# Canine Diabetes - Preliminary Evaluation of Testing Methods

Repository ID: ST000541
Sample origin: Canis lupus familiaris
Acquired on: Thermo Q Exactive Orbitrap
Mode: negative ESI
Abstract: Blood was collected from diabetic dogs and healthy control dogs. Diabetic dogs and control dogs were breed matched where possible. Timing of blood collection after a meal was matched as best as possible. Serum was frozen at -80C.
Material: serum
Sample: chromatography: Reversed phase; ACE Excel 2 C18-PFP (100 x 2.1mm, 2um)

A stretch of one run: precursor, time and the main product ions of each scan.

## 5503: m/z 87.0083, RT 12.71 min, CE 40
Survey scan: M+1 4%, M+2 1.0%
52.689=73
58.883=98
87.008=999

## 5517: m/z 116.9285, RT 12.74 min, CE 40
99.926=348
116.929=999

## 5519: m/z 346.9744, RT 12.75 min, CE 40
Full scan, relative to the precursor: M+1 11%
144.019=793
170.088=774
180.989=999
263.912=750
285.794=784

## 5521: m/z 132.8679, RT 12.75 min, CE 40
54.702=11
55.675=11
78.341=12
86.527=13
118.569=14
130.137=14
132.868=999

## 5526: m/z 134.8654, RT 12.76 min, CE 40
92.082=14
99.898=12
99.926=161
110.987=14
134.866=999

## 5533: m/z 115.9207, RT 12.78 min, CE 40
89.015=41
97.931=76
99.926=999
115.921=153

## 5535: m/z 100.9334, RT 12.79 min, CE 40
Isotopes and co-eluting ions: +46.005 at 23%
83.930=6
92.083=6
100.933=999

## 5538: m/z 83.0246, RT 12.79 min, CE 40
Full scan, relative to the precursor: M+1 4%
66.959=15
68.001=16
83.025=999

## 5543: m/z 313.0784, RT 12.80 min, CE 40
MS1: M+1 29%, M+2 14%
74.990=337
91.022=999
93.001=364

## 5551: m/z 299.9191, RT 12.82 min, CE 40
54.127=928
55.177=814
60.526=999
62.525=764
78.863=820
83.190=819
109.729=740
125.350=838
142.241=835
144.974=879
251.407=815

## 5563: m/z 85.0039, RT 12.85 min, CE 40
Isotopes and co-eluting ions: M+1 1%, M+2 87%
57.993=31
85.004=999

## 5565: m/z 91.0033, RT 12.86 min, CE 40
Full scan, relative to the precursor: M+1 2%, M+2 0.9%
59.212=893
61.474=869
61.795=945
67.504=999
